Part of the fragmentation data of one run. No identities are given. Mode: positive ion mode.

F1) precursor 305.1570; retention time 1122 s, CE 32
- DOMINANT, > 40 %: 202.8732 / 218.8680 / 220.8840 / 305.1580
- INTERMEDIATE, 10–40 %: 51.9403 / 67.9350 / 201.8659 / 203.8795 / 219.8748 / 234.8995 / 242.9049 / 290.9627
- MINOR, ≤ 10 %: 84.9378 / 216.8899 / 217.8567 / 221.8847 / 230.8660 / 232.8837

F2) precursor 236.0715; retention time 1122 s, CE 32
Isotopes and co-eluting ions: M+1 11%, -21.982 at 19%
- DOMINANT, > 40 %: 107.9616 / 125.9719 / 174.0062 / 176.0224
- INTERMEDIATE, 10–40 %: 51.9402 / 83.9300 / 105.0334 / 106.9437 / 106.9638 / 108.9601 / 127.9677 / 130.9431 / 175.9975 / 189.9576 / 193.9982 / 207.9675 / 208.0463 / 221.9544

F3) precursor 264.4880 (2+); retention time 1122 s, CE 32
- DOMINANT, > 40 %: 227.4515 / 234.4590 / 236.4570
- INTERMEDIATE, 10–40 %: 146.9747 / 220.4439 / 227.9518 / 229.4485 / 234.9596 / 236.9571 / 243.4648 / 289.9176
- MINOR, ≤ 10 %: 74.9373 / 96.9378 / 128.9648 / 209.8770 / 210.8786 / 218.4470 / 226.9561

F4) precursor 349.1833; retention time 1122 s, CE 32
- DOMINANT, > 40 %: 349.1829
- MINOR, ≤ 10 %: 64.9774 / 84.9374 / 139.0148 / 200.8792 / 216.8733 / 218.8898 / 272.9815 / 302.9475 / 320.9604 / 334.9727 / 338.9694

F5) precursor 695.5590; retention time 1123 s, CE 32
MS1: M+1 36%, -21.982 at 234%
- DOMINANT, > 40 %: 695.5615
- INTERMEDIATE, 10–40 %: 327.2298
- MINOR, ≤ 10 %: 302.7693 / 369.3452 / 487.3912

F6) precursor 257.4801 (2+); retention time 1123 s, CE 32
- DOMINANT, > 40 %: 180.9619 / 194.9771 / 196.9559 / 202.8857 / 210.9720
- INTERMEDIATE, 10–40 %: 51.9402 / 67.9348 / 80.9479 / 125.0269 / 166.9457 / 200.8984 / 214.9711 / 217.8816 / 218.8803 / 219.8801 / 224.9891 / 227.4531 / 228.9810

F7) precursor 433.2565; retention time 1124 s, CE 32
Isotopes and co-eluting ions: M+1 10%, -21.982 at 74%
- DOMINANT, > 40 %: 433.2580
- MINOR, ≤ 10 %: 80.9472 / 86.0961 / 90.9762 / 158.9641 / 184.0732 / 292.9270 / 310.9260 / 358.3486 / 404.9187

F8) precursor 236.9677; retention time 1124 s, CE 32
- DOMINANT, > 40 %: 106.9437 / 108.9593 / 223.0636
- INTERMEDIATE, 10–40 %: 71.0492 / 73.0470 / 76.9332 / 94.9431 / 122.9756 / 126.9697 / 148.9722 / 150.9903 / 191.0196 / 207.0679 / 222.9542
- MINOR, ≤ 10 %: 93.9356 / 177.0041 / 204.9987 / 209.0330

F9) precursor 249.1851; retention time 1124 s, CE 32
- DOMINANT, > 40 %: 249.1859
- MINOR, ≤ 10 %: 57.9347 / 96.9377 / 115.0755 / 116.9843 / 146.9723 / 147.9909 / 163.0383 / 175.9856 / 189.0072 / 193.9967 / 203.8812 / 209.8772 / 217.0074 / 227.9522 / 233.1543 / 235.0162 / 236.9583

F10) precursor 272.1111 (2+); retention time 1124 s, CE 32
- DOMINANT, > 40 %: 202.8720 / 218.8673 / 220.8840
- INTERMEDIATE, 10–40 %: 51.9402 / 62.0601 / 67.9352 / 199.8883 / 201.8623 / 203.8807 / 216.8920 / 219.8758 / 234.8990
- MINOR, ≤ 10 %: 57.0703 / 71.0857 / 84.9382 / 200.8948 / 214.9121 / 234.4597

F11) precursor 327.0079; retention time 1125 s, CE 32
- DOMINANT, > 40 %: 98.9843
- INTERMEDIATE, 10–40 %: 174.9926 / 222.8818 / 280.9359 / 298.9488
- MINOR, ≤ 10 %: 80.9477 / 89.0603 / 204.8735 / 212.8909 / 220.8714 / 221.8807 / 250.9989 / 274.9511 / 292.9622 / 310.9634 / 316.9672

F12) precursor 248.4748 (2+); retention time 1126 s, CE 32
- DOMINANT, > 40 %: 159.0655 / 188.0210 / 227.4512 / 236.4573
- INTERMEDIATE, 10–40 %: 96.9385 / 128.9639 / 146.9751 / 147.9907 / 186.0060 / 189.0058 / 220.4437 / 227.9527 / 229.4510 / 233.1549 / 234.0290 / 235.0145 / 289.9188 / 302.7799

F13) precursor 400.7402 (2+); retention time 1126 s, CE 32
- DOMINANT, > 40 %: 311.2950
- INTERMEDIATE, 10–40 %: 57.0701 / 95.0863 / 216.9553 / 260.1141 / 302.7523 / 365.4062
- MINOR, ≤ 10 %: 71.0858 / 74.0957 / 109.1019 / 183.0040 / 214.9413 / 347.4046 / 482.9510

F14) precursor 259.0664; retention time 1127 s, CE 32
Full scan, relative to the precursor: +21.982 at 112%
- DOMINANT, > 40 %: 215.0401 / 245.0507
- INTERMEDIATE, 10–40 %: 167.0181 / 185.0295 / 197.0304 / 201.8655 / 218.8683 / 219.8759
- MINOR, ≤ 10 %: 51.9403 / 67.9350 / 201.0256 / 203.8813 / 220.8814 / 227.0517 / 231.0384

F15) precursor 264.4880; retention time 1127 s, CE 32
- DOMINANT, > 40 %: 96.9376 / 146.9747 / 227.9516 / 234.9613 / 236.9581
- INTERMEDIATE, 10–40 %: 74.9374 / 114.9489 / 128.9633 / 135.9700 / 201.8657 / 203.8802 / 208.8834 / 209.8780 / 210.8804 / 220.9419 / 229.9516 / 241.8607 / 243.9651

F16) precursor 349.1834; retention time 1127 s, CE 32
- DOMINANT, > 40 %: 349.1826
- MINOR, ≤ 10 %: 64.9766 / 80.9473 / 139.0156 / 198.8628 / 200.8791 / 216.8735 / 218.8908 / 232.9031 / 250.9630 / 268.9932 / 272.9839 / 302.9457 / 320.9601 / 338.9673

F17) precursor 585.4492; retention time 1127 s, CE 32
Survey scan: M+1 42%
- DOMINANT, > 40 %: 585.4493
- MINOR, ≤ 10 %: 65.0454 / 65.0524 / 95.0855 / 243.1371 / 246.7499 / 279.2650 / 510.3820 / 511.3830 / 529.3926 / 552.4518 / 567.4515

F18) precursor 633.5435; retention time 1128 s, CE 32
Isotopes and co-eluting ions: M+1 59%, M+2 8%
- DOMINANT, > 40 %: 633.5435
- MINOR, ≤ 10 %: 55.0544 / 57.0700 / 69.0698 / 71.0857 / 81.0701 / 85.1014 / 95.0852 / 264.2675 / 302.8145 / 327.2905 / 341.3041 / 349.2715 / 614.6185

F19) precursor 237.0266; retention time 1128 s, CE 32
- DOMINANT, > 40 %: 106.9437 / 108.9593 / 223.0633
- INTERMEDIATE, 10–40 %: 71.0492 / 73.0468 / 76.9328 / 122.9755 / 150.9906 / 191.0191 / 205.0031 / 209.0336 / 222.9533
- MINOR, ≤ 10 %: 93.9356 / 94.9441 / 120.9597 / 126.9693 / 148.9716 / 207.0677

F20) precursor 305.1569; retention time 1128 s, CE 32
- DOMINANT, > 40 %: 202.8734 / 218.8681 / 220.8839 / 305.1578
- INTERMEDIATE, 10–40 %: 51.9402 / 67.9350 / 201.8657 / 203.8795 / 219.8752 / 234.8988 / 242.9051 / 290.9627
- MINOR, ≤ 10 %: 84.9378 / 216.8902 / 217.8570 / 221.8846 / 230.8667 / 232.8814

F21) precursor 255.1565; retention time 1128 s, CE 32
- DOMINANT, > 40 %: 87.0806 / 255.1588
- INTERMEDIATE, 10–40 %: 76.9331 / 80.9479 / 196.9581 / 212.8828 / 216.8908 / 223.0939 / 241.0416
- MINOR, ≤ 10 %: 59.9306 / 75.9359 / 84.9594 / 168.9238 / 181.1226 / 208.9779 / 215.8888 / 227.0259 / 230.8913

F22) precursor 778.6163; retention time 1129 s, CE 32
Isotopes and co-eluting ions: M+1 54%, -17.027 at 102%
- DOMINANT, > 40 %: 778.6172
- MINOR, ≤ 10 %: 184.0744 / 185.0431 / 203.0534 / 598.5521 / 616.5615 / 637.5604

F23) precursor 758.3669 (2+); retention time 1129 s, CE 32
- DOMINANT, > 40 %: 184.0733
- INTERMEDIATE, 10–40 %: 264.2682 / 265.2711 / 598.8920
- MINOR, ≤ 10 %: 125.0005 / 405.8781 / 439.9183 / 577.5702 / 594.8969 / 596.8925 / 599.8982 / 612.9026 / 739.6270 / 916.8403 / 917.8229

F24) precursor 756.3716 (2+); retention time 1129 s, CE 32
- DOMINANT, > 40 %: 264.2682
- INTERMEDIATE, 10–40 %: 576.5722 / 738.6296
- MINOR, ≤ 10 %: 146.9826 / 184.0734 / 252.2691 / 282.2775 / 558.5599

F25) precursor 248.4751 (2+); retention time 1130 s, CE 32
- DOMINANT, > 40 %: 146.9740 / 159.0653 / 188.0229 / 220.4444 / 227.4520 / 236.4573
- INTERMEDIATE, 10–40 %: 96.9379 / 99.0443 / 128.9645 / 147.9907 / 189.0072 / 216.0163 / 227.9531 / 229.4516 / 233.1557 / 234.0304 / 235.0213 / 289.9174

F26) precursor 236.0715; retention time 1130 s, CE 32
- DOMINANT, > 40 %: 107.9616 / 174.0066 / 176.0228
- INTERMEDIATE, 10–40 %: 51.9402 / 83.9301 / 105.0339 / 106.9442 / 106.9645 / 108.9590 / 119.9513 / 125.9715 / 127.9685 / 130.9433 / 175.9980 / 194.0005 / 207.9681 / 208.0485 / 221.9556

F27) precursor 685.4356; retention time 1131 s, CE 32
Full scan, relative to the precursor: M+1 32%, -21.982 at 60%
- DOMINANT, > 40 %: 685.4311
- MINOR, ≤ 10 %: 184.0734 / 216.1659 / 236.2399 / 317.2099 / 499.5491 / 516.1483

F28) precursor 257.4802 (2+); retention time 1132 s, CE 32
- DOMINANT, > 40 %: 125.0263 / 180.9616 / 194.9775 / 196.9560 / 202.8861 / 210.9726
- INTERMEDIATE, 10–40 %: 67.9346 / 80.9477 / 166.9444 / 182.9391 / 200.8982 / 203.8860 / 217.8850 / 218.8830 / 219.8779 / 224.9884 / 227.4499 / 242.9985

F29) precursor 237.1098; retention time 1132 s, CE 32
- DOMINANT, > 40 %: 106.9437 / 108.9593 / 223.0635
- INTERMEDIATE, 10–40 %: 71.0493 / 93.9362 / 94.9438 / 120.9598 / 122.9756 / 126.9700 / 148.9712 / 150.9905 / 191.0222 / 207.0685 / 209.0328 / 222.9548
- MINOR, ≤ 10 %: 73.0471 / 76.9332 / 160.9739

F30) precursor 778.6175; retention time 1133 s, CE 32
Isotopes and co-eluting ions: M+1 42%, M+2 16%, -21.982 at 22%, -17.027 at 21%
- DOMINANT, > 40 %: 778.6166
- MINOR, ≤ 10 %: 184.0730 / 203.0532 / 302.7791 / 598.5544

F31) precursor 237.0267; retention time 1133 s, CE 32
- DOMINANT, > 40 %: 106.9436 / 108.9593 / 223.0635
- INTERMEDIATE, 10–40 %: 71.0491 / 73.0469 / 76.9332 / 93.9360 / 122.9750 / 126.9692 / 148.9717 / 150.9896 / 191.0189 / 207.0664 / 209.0350 / 222.9544
- MINOR, ≤ 10 %: 94.9421 / 120.9578 / 204.9981

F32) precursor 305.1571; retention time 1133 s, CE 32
- DOMINANT, > 40 %: 202.8733 / 218.8682 / 220.8840 / 305.1581
- INTERMEDIATE, 10–40 %: 51.9403 / 67.9350 / 201.8654 / 203.8795 / 219.8754 / 234.8999 / 290.9626
- MINOR, ≤ 10 %: 84.9380 / 216.8900 / 221.8853 / 230.8671 / 232.8830 / 242.9055 / 276.8506

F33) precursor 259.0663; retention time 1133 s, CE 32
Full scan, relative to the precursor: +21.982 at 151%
- DOMINANT, > 40 %: 215.0402 / 245.0509
- INTERMEDIATE, 10–40 %: 185.0298 / 197.0297 / 201.8634 / 218.8685 / 219.8755 / 227.0509
- MINOR, ≤ 10 %: 51.9404 / 67.9347 / 167.0189 / 183.0148 / 201.0233 / 203.8827 / 220.8809 / 231.0370

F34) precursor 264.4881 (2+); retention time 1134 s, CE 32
- DOMINANT, > 40 %: 227.4513 / 236.4566
- INTERMEDIATE, 10–40 %: 146.9745 / 220.4435 / 227.9515 / 229.4493 / 234.4592 / 234.9600 / 236.9563 / 243.4646 / 289.9167
- MINOR, ≤ 10 %: 74.9373 / 96.9378 / 128.9638 / 209.8758 / 218.4459 / 220.9436 / 241.8587

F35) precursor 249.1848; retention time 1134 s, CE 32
- DOMINANT, > 40 %: 249.1864
- MINOR, ≤ 10 %: 57.9354 / 96.9377 / 115.0763 / 128.9637 / 132.9587 / 146.9745 / 147.9906 / 152.9855 / 170.9948 / 189.0038 / 193.9966 / 209.8789 / 217.0128 / 227.9512 / 233.1543 / 236.9576 / 241.8634

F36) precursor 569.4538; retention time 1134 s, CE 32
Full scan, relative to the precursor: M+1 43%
- DOMINANT, > 40 %: 80.9485 / 118.1233 / 237.2446 / 513.3989

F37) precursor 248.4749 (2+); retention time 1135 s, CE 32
- DOMINANT, > 40 %: 146.9741 / 159.0641 / 188.0226 / 227.4508 / 236.4594
- INTERMEDIATE, 10–40 %: 96.9375 / 147.9915 / 152.9859 / 186.0067 / 189.0077 / 220.4452 / 227.9496 / 229.4489 / 233.1537 / 234.0306 / 235.0211 / 236.9577 / 289.9207

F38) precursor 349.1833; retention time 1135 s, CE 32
- DOMINANT, > 40 %: 349.1833
- MINOR, ≤ 10 %: 64.9773 / 80.9477 / 139.0147 / 198.8616 / 199.8723 / 200.8785 / 201.8817 / 214.8943 / 216.8734 / 217.8819 / 218.8905 / 228.8712 / 248.2064 / 268.9972 / 272.9829 / 302.9474 / 320.9591

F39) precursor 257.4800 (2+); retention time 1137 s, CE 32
- DOMINANT, > 40 %: 180.9616 / 194.9774 / 196.9563 / 202.8864 / 210.9719
- INTERMEDIATE, 10–40 %: 109.1002 / 125.0262 / 140.0690 / 166.9451 / 203.8809 / 217.8836 / 218.8825 / 219.8802 / 220.8866 / 224.9876 / 227.4529 / 236.4565 / 243.0005

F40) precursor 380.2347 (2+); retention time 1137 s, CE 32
- DOMINANT, > 40 %: 100.1122 / 260.1113
- INTERMEDIATE, 10–40 %: 57.0702 / 71.0860 / 85.1011 / 228.9421 / 242.9719 / 260.6128 / 476.1745 / 495.2230
- MINOR, ≤ 10 %: 81.0704 / 95.0857 / 216.9544 / 217.0369 / 229.9382 / 259.6167 / 302.8094 / 494.2115

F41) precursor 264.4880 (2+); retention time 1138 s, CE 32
- DOMINANT, > 40 %: 227.4517 / 234.4593 / 236.4568
- INTERMEDIATE, 10–40 %: 96.9380 / 146.9747 / 220.4443 / 227.9520 / 229.4499 / 234.9601 / 236.9566 / 243.4653 / 289.9170
- MINOR, ≤ 10 %: 74.9376 / 128.9643 / 210.8771 / 218.4478 / 220.9455 / 241.8602

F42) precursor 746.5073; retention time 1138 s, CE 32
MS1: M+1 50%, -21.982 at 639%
- DOMINANT, > 40 %: 167.9798 / 184.0736 / 746.5074
- INTERMEDIATE, 10–40 %: 124.9377 / 185.0773 / 185.9907
- MINOR, ≤ 10 %: 86.0965 / 124.9997 / 142.9483 / 182.9796 / 226.0224 / 703.4497

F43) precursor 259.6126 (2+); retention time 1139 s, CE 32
- DOMINANT, > 40 %: 215.0402 / 219.8756 / 245.0509
- INTERMEDIATE, 10–40 %: 185.0299 / 197.0292 / 201.8660 / 216.0414 / 218.8676 / 246.0525
- MINOR, ≤ 10 %: 67.9349 / 125.0274 / 144.9597 / 167.0212 / 199.9550 / 201.0271 / 203.8803 / 220.8826 / 227.0501

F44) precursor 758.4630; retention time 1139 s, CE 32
- DOMINANT, > 40 %: 184.0735
- MINOR, ≤ 10 %: 86.0964 / 125.0000 / 217.0366 / 241.9706 / 253.9725 / 439.9108 / 494.2185 / 598.8848

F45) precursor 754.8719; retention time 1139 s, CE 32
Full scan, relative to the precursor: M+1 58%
- DOMINANT, > 40 %: 67.0543 / 93.0696 / 95.0865 / 120.9656 / 164.0092 / 336.1859 / 390.3050 / 391.3143
- INTERMEDIATE, 10–40 %: 90.9441 / 121.1023 / 151.9066 / 164.9720 / 302.7671 / 392.7496

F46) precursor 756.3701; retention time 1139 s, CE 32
- DOMINANT, > 40 %: 95.0853 / 164.0079 / 184.0730 / 195.9457 / 336.1811 / 337.1823 / 460.1992 / 492.2226 / 502.2851
- INTERMEDIATE, 10–40 %: 109.1028 / 120.9661 / 221.9621

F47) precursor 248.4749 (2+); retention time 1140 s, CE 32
- DOMINANT, > 40 %: 146.9749 / 159.0642 / 188.0214 / 220.4432 / 227.4510 / 236.4576
- INTERMEDIATE, 10–40 %: 96.9383 / 99.0447 / 115.0761 / 147.9910 / 186.0056 / 189.0080 / 203.0252 / 227.9538 / 229.4506 / 233.1529 / 234.0313 / 289.9191

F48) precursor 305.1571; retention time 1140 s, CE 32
- DOMINANT, > 40 %: 202.8734 / 218.8683 / 220.8840 / 305.1582
- INTERMEDIATE, 10–40 %: 51.9403 / 67.9351 / 201.8657 / 203.8796 / 219.8753 / 234.8989 / 242.9054 / 290.9631
- MINOR, ≤ 10 %: 84.9376 / 184.8622 / 216.8903 / 221.8841 / 230.8680 / 272.9481

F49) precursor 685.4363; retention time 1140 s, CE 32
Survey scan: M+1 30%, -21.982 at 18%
- DOMINANT, > 40 %: 685.4302
- MINOR, ≤ 10 %: 67.0547 / 81.0693 / 95.0851 / 266.2863 / 317.2088 / 383.3135 / 407.3134 / 429.2916 / 597.4758 / 670.4125

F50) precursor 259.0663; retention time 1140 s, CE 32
- DOMINANT, > 40 %: 215.0402 / 245.0507
- INTERMEDIATE, 10–40 %: 185.0295 / 197.0298 / 201.8644 / 218.8681 / 219.8759
- MINOR, ≤ 10 %: 67.9350 / 167.0169 / 170.1170 / 183.0148 / 201.0233 / 203.8807 / 213.0286 / 220.8841 / 227.0486 / 231.0388

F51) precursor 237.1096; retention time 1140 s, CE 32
- DOMINANT, > 40 %: 106.9436 / 108.9593 / 223.0638
- INTERMEDIATE, 10–40 %: 71.0492 / 76.9328 / 93.9359 / 94.9438 / 122.9746 / 126.9702 / 177.0043 / 191.0188 / 209.0342 / 222.9536
- MINOR, ≤ 10 %: 120.9600 / 150.9905 / 161.0089 / 205.0030 / 207.0663

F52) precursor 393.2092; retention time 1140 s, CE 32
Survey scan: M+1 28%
- DOMINANT, > 40 %: 393.2064
- MINOR, ≤ 10 %: 112.0004 / 266.9822 / 279.0871 / 295.3203 / 349.4060 / 353.1799 / 353.6776 / 354.1752

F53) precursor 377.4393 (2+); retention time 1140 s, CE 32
- DOMINANT, > 40 %: 349.4085 / 349.9085
- INTERMEDIATE, 10–40 %: 278.9436 / 296.9524 / 316.9603 / 321.3764 / 328.4015 / 328.9002 / 340.4007 / 340.9031 / 348.9120 / 356.4176 / 356.9195 / 358.4179
- MINOR, ≤ 10 %: 90.9762 / 337.4054 / 346.9196 / 358.9187

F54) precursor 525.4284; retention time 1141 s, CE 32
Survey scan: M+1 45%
- DOMINANT, > 40 %: 525.4326
- MINOR, ≤ 10 %: 80.9482 / 88.0395 / 106.0512 / 328.2970 / 341.3070 / 374.8212

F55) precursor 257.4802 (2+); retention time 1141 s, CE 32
- DOMINANT, > 40 %: 180.9619 / 196.9568 / 210.9722
- INTERMEDIATE, 10–40 %: 67.9349 / 80.9475 / 125.0270 / 166.9460 / 182.9395 / 194.9766 / 197.9597 / 199.8775 / 202.8870 / 217.8796 / 218.8803 / 219.8792 / 224.9882 / 227.4535 / 242.9991

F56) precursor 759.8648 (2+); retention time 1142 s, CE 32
- DOMINANT, > 40 %: 184.0734
- MINOR, ≤ 10 %: 124.9999

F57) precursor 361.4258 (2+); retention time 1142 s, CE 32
- DOMINANT, > 40 %: 353.1798 / 353.6779
- INTERMEDIATE, 10–40 %: 80.9477 / 90.9768 / 186.9846 / 332.9069 / 342.9962 / 346.9254 / 349.4083 / 354.1765 / 403.2027 / 459.2691
- MINOR, ≤ 10 %: 57.0701 / 208.8829 / 279.0802 / 325.1503 / 325.6449 / 349.9104

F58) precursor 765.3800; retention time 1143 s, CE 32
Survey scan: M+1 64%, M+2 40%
- DOMINANT, > 40 %: 664.3192
- INTERMEDIATE, 10–40 %: 420.0999 / 552.1938 / 592.2257 / 608.2556 / 648.2894 / 765.3779
- MINOR, ≤ 10 %: 319.9937 / 496.1300 / 536.1614 / 607.2501 / 632.2567 / 663.3187 / 696.3089 / 719.3684

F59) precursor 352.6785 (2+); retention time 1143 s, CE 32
- DOMINANT, > 40 %: 352.6785
- INTERMEDIATE, 10–40 %: 57.0702 / 191.1432 / 262.0488 / 278.0806 / 305.9436 / 323.9554 / 324.6479 / 403.2047 / 459.2658
- MINOR, ≤ 10 %: 203.8742 / 221.8841 / 222.0173 / 230.0612 / 246.0907 / 271.1099 / 325.1488 / 344.6632

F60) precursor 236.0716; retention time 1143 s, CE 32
- DOMINANT, > 40 %: 107.9619 / 174.0063 / 176.0218
- INTERMEDIATE, 10–40 %: 51.9402 / 83.9298 / 104.9485 / 105.0336 / 106.9434 / 106.9631 / 108.9593 / 125.9718 / 127.9668 / 130.9430 / 175.9963 / 189.9558 / 207.9668 / 208.0473 / 221.9542

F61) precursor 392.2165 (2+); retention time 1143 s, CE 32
- DOMINANT, > 40 %: 352.6786 / 353.1788
- INTERMEDIATE, 10–40 %: 147.1169
- MINOR, ≤ 10 %: 57.0702 / 278.0810 / 359.6917 / 377.7402 / 403.2030 / 459.2635

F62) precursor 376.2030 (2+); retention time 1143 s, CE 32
- DOMINANT, > 40 %: 352.6790 / 353.1792
- INTERMEDIATE, 10–40 %: 90.9774 / 348.4127
- MINOR, ≤ 10 %: 147.1170 / 158.9616 / 172.6251 / 191.1428 / 237.1314 / 262.0506 / 278.0801 / 296.9546 / 316.9601 / 320.8628 / 324.6469 / 357.4111 / 403.2032 / 459.2704

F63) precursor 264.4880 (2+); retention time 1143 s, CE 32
- DOMINANT, > 40 %: 227.4518 / 234.4592 / 236.4569
- INTERMEDIATE, 10–40 %: 146.9746 / 220.4443 / 227.9520 / 229.4489 / 234.9600 / 236.9563 / 243.4653 / 289.9160
- MINOR, ≤ 10 %: 74.9380 / 96.9380 / 128.9648 / 218.4475 / 220.9445 / 241.8602 / 243.9636

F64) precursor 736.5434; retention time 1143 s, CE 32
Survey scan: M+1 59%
- DOMINANT, > 40 %: 74.0965

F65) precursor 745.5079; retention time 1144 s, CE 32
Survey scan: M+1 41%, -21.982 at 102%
- DOMINANT, > 40 %: 83.0604
- INTERMEDIATE, 10–40 %: 184.0735
- MINOR, ≤ 10 %: 685.4366

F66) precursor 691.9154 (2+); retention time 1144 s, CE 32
- DOMINANT, > 40 %: 647.4238 / 691.9150
- INTERMEDIATE, 10–40 %: 479.2355 / 535.2961 / 552.1946 / 592.2094 / 648.4600 / 664.3098 / 704.3516 / 720.3821 / 721.3873
- MINOR, ≤ 10 %: 420.0995 / 423.1701 / 591.3699 / 608.2499 / 662.4527 / 722.3726 / 1326.7548

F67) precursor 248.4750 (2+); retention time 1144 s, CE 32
- DOMINANT, > 40 %: 159.0651 / 188.0208 / 220.4440 / 227.4508
- INTERMEDIATE, 10–40 %: 96.9381 / 128.9643 / 146.9738 / 147.9909 / 189.0053 / 227.9524 / 229.4505 / 229.9510 / 234.0280 / 234.4601 / 235.0166 / 236.4574 / 236.9582 / 289.9197

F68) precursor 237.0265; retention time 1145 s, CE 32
- DOMINANT, > 40 %: 106.9438 / 108.9593 / 223.0636
- INTERMEDIATE, 10–40 %: 71.0492 / 76.9333 / 94.9436 / 120.9591 / 122.9749 / 126.9691 / 148.9716 / 150.9893 / 191.0197 / 209.0341 / 222.9554
- MINOR, ≤ 10 %: 93.9357 / 177.0067 / 205.0038 / 207.0669

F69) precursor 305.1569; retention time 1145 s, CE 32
- DOMINANT, > 40 %: 202.8734 / 218.8683 / 220.8840 / 305.1580
- INTERMEDIATE, 10–40 %: 51.9404 / 67.9350 / 201.8654 / 203.8801 / 219.8754 / 234.8995 / 242.9054 / 290.9624
- MINOR, ≤ 10 %: 84.9376 / 102.9480 / 216.8894 / 217.8565 / 221.8846 / 230.8669

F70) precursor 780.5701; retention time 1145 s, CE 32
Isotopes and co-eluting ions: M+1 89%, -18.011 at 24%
- DOMINANT, > 40 %: 118.1226
- MINOR, ≤ 10 %: 100.1117 / 206.0552

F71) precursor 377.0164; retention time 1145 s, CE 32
- DOMINANT, > 40 %: 340.4023 / 349.4094 / 352.6778 / 353.1804
- INTERMEDIATE, 10–40 %: 202.8742 / 278.9415 / 296.9519 / 312.3821 / 317.3790 / 321.3804 / 328.3995 / 331.4010 / 346.9179 / 348.4091 / 348.9130 / 353.6816 / 356.4200 / 358.4133

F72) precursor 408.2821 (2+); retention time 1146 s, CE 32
- DOMINANT, > 40 %: 184.0733 / 352.6795 / 353.1787 / 398.7766
- INTERMEDIATE, 10–40 %: 57.0700 / 86.0960 / 104.1062 / 256.0027 / 264.2693 / 293.1513 / 294.1639 / 354.1771 / 359.6957 / 360.6896 / 391.8079 / 399.2790 / 399.7762 / 400.8111

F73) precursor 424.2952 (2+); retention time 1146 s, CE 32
- DOMINANT, > 40 %: 184.0735
- INTERMEDIATE, 10–40 %: 86.0966 / 293.1512 / 294.1605 / 398.7769 / 399.2773 / 399.7769 / 408.7819
- MINOR, ≤ 10 %: 124.9999 / 256.0018 / 259.0010 / 264.2679 / 293.6537 / 300.1597 / 408.2832 / 415.7902 / 552.3146

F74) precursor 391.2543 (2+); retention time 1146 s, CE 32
- DOMINANT, > 40 %: 57.0700 / 147.1165 / 149.0237 / 282.9376 / 376.9230 / 377.2431
- INTERMEDIATE, 10–40 %: 71.0855 / 84.9378 / 144.9946 / 167.0315 / 264.9265 / 266.9833 / 300.9460 / 359.1943 / 359.6911 / 368.2301 / 377.7415 / 547.2285

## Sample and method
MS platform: Thermo Q Exactive HF-X Orbitrap
Run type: pooled QC
Sample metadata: chromatography: Reversed phase; Acquity UPLC HSS T3 C18 (100 x 2.1mm, 1.8um); material: Seminal plasma
Data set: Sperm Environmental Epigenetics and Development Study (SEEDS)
